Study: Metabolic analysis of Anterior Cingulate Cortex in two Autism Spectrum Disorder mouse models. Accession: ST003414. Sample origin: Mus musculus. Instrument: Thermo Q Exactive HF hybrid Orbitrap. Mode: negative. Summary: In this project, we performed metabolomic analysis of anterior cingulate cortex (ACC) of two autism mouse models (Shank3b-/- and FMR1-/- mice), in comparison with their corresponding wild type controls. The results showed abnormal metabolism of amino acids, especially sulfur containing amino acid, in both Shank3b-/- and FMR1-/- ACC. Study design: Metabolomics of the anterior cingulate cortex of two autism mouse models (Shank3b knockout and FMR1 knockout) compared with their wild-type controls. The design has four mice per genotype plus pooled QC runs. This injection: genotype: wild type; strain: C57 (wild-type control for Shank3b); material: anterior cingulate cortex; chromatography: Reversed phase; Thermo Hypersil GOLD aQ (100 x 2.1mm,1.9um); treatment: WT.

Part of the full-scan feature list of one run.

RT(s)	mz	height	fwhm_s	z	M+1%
901	242.963	3.4e5	5	-	-
901	164.039	3.1e5	7	-	-
901	166.035	2.9e5	4	-	-
901	856.512	2.8e5	9	-	-
901	189.037	2.7e5	5	-	-
901	198.865	2.2e5	5	-	-
902	458.210	1.1e6	7	-	-
902	276.054	1.1e6	7	-	-
902	459.274	9.1e5	5	-	-
902	176.020	8.1e5	6	-	-
902	194.031	7.1e5	7	-	-
902	205.087	6.5e5	26	-	-
902	282.676	6.4e5	6	-	-
902	279.833	6.3e5	7	-	-
902	161.936	6.3e5	7	-	-
902	680.445	6.3e5	6	1	53
902	235.039	5.9e5	4	-	-
902	257.974	5.7e5	4	-	-
902	265.030	5.3e5	7	-	-
902	196.026	5.2e5	7	-	-
902	190.075	5.0e5	7	-	-
902	277.990	4.7e5	4	-	-
902	167.032	4.2e5	4	-	-
902	631.480	3.9e5	7	-	-
902	115.899	3.6e5	9	-	-
902	661.358	3.2e5	5	-	-
902	118.927	2.8e5	8	-	-
902	143.926	2.4e5	8	-	-
902	730.388	2.3e5	5	-	-
902	275.058	8.5e5	4	-	-
902	307.043	7.4e5	7	-	-
902	284.565	5.2e5	7	-	-
902	391.253	5.1e5	5	-	-
902	302.289	4.6e5	3	-	-
902	887.559	4.1e5	7	-	-
902	238.038	3.4e5	7	-	-
902	203.036	3.1e5	4	-	-
903	390.269	1.1e6	5	-	-
903	465.282	7.9e5	5	-	-
903	613.521	6.0e5	2	1	36
